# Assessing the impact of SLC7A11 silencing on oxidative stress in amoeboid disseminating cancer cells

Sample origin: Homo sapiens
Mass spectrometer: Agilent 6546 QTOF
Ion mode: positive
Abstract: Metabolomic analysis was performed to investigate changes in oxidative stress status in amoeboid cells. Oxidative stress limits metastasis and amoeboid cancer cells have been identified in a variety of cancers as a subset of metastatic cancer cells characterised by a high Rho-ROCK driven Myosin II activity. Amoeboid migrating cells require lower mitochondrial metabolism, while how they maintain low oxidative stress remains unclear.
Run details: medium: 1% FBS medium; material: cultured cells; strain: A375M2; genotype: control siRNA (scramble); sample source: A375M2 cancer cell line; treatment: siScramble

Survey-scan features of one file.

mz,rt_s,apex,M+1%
603.409,1171,8.1e3,-
369.182,1171,7.6e3,-
600.264,1171,7.2e3,-
285.093,1171,6.8e3,-
283.280,1171,5.4e3,-
533.376,1171,5.2e3,-
419.202,1172,2.4e4,29
564.335,1172,2.2e4,45
359.198,1172,2.2e4,-
445.311,1172,1.8e4,29
594.314,1172,1.2e4,-
444.255,1172,9.2e3,-
267.230,1172,7.7e3,-
477.207,1172,7.3e3,-
795.541,1172,7.3e3,-
556.441,1172,6.8e3,-
917.780,1172,6.3e3,-
377.246,1172,5.9e3,-
565.423,1172,5.4e3,-
370.299,1172,5.2e3,-
565.259,1172,4.9e3,-
467.201,1173,1.0e4,-
485.227,1173,9.7e3,-
912.677,1173,8.5e3,-
322.236,1173,8.4e3,-
269.207,1173,6.6e3,-
293.207,1173,5.6e3,-
609.448,1173,5.2e3,-
401.285,1174,1.9e4,-
189.126,1174,1.7e4,-
458.418,1174,1.3e4,-
771.555,1174,9.7e3,66
256.262,1174,8.7e3,-
969.667,1174,7.0e3,-
651.404,1174,6.9e3,-
1048.823,1174,6.5e3,83
323.274,1174,6.2e3,-
349.233,1174,5.8e3,-
754.537,1174,5.8e3,-
372.100,1174,5.7e3,-
562.319,1175,1.0e4,-
365.134,1175,9.1e3,-
315.190,1175,7.1e3,-
680.476,1175,7.1e3,-
777.227,1175,6.5e3,-
569.413,1175,5.9e3,-
379.243,1175,5.9e3,-
929.671,1175,5.8e3,-
313.233,1176,1.7e4,-
765.529,1176,1.6e4,65
270.241,1176,1.5e4,-
357.280,1176,1.5e4,-
330.262,1176,9.5e3,-
925.649,1176,8.7e3,65
576.463,1176,7.2e3,-
755.559,1176,6.7e3,-
411.266,1176,6.2e3,-
263.236,1176,6.2e3,-
876.565,1176,5.4e3,-
377.319,1177,8.8e3,-
693.312,1177,8.4e3,-
539.317,1177,8.3e3,-
322.270,1177,8.1e3,-
371.220,1177,7.0e3,-
733.337,1177,6.9e3,-
443.240,1177,6.5e3,-
329.211,1177,6.0e3,-
371.275,1177,5.5e3,-
534.406,1177,5.5e3,-
445.236,1177,5.3e3,-
413.281,1177,4.9e3,-
318.239,1178,1.9e4,-
457.275,1178,9.4e3,-
353.113,1178,9.1e3,-
941.520,1178,6.5e3,-
556.272,1179,2.1e4,-
332.945,1179,1.5e4,-
270.278,1179,8.2e3,-
525.286,1179,5.4e3,-
330.947,1180,2.6e4,-
315.135,1180,2.5e4,-
1035.378,1180,1.8e4,53
868.851,1180,1.1e4,-
471.290,1180,1.1e4,-
385.198,1180,6.9e3,-
105.069,1180,6.7e3,-
419.274,1180,6.2e3,-
401.299,1180,5.3e3,-
586.370,1180,5.2e3,-
460.396,1180,4.9e3,-
376.317,1181,2.6e4,-
1014.877,1181,2.5e4,-
435.197,1181,2.2e4,-
1012.880,1181,2.2e4,-
326.951,1181,2.0e4,-
179.106,1181,1.9e4,-
673.442,1181,1.7e4,49
651.274,1181,1.4e4,-
870.848,1181,1.3e4,-
455.275,1181,1.1e4,-
175.111,1181,1.1e4,-
575.333,1181,9.3e3,-
671.427,1181,9.0e3,-
595.240,1181,8.9e3,-
165.054,1181,8.7e3,-
133.100,1181,7.7e3,-
927.382,1181,7.6e3,-
459.236,1181,7.1e3,-
541.898,1181,7.1e3,-
338.340,1181,6.7e3,-
673.527,1181,6.0e3,-
559.450,1181,5.8e3,-
336.216,1181,5.6e3,-
124.086,1182,2.2e4,-
220.111,1182,9.2e3,-
354.408,1182,8.3e3,-
657.447,1182,6.4e3,-
723.501,1182,6.1e3,-
469.217,1182,6.0e3,-
367.165,1183,1.8e4,-
209.152,1183,1.7e4,-
575.214,1183,1.0e4,-
585.258,1183,8.8e3,-
773.360,1183,8.0e3,-
521.415,1183,5.7e3,-
355.225,1183,5.3e3,-
394.327,1184,2.4e4,-
460.409,1184,1.2e4,-
407.330,1184,8.1e3,-
317.207,1184,7.8e3,-
716.548,1184,7.8e3,-
895.679,1184,6.5e3,-
435.305,1184,5.8e3,-
577.390,1184,5.2e3,-
665.558,1185,2.1e4,-
841.348,1185,1.0e4,59
454.290,1185,7.7e3,-
476.274,1185,6.7e3,-
345.183,1185,6.5e3,-
444.259,1185,6.5e3,-
586.377,1185,5.6e3,-
384.216,1186,1.2e4,-
801.493,1186,1.2e4,-
571.219,1186,1.0e4,-
537.362,1186,8.8e3,-
480.548,1186,7.8e3,-
539.334,1186,5.7e3,-
147.080,1187,8.4e3,-
499.220,1187,7.8e3,-
379.244,1187,7.1e3,-
323.274,1187,6.8e3,-
969.660,1187,6.4e3,-
1099.780,1187,5.9e3,-
405.295,1187,5.8e3,-
459.383,1187,5.2e3,-
322.270,1188,7.6e3,-
777.229,1188,6.4e3,-
895.544,1188,5.6e3,-
501.391,1188,5.1e3,-
477.315,1188,5.1e3,-
783.179,1188,5.1e3,-
219.173,1188,5.0e3,-
367.207,1188,5.0e3,-
562.564,1188,4.9e3,-
585.376,1189,1.1e4,-
753.493,1189,8.6e3,-
679.481,1189,5.6e3,-
757.467,1190,1.7e4,48
613.295,1190,1.4e4,-
670.621,1190,5.9e3,-
531.255,1190,5.5e3,-
416.262,1191,2.4e4,40
437.191,1191,2.1e4,-
458.284,1191,1.2e4,-
493.347,1191,5.6e3,-
565.295,1192,1.6e4,-
709.467,1192,1.2e4,-
680.301,1192,9.1e3,-
540.315,1192,6.6e3,-
693.470,1192,5.0e3,-
225.111,1193,2.6e4,-
526.273,1193,2.3e4,33
467.225,1193,2.2e4,-
713.442,1193,2.0e4,47
641.558,1193,2.0e4,55
1019.604,1193,1.7e4,73
512.283,1193,1.4e4,-
887.390,1193,6.6e3,-
293.173,1196,2.4e4,-
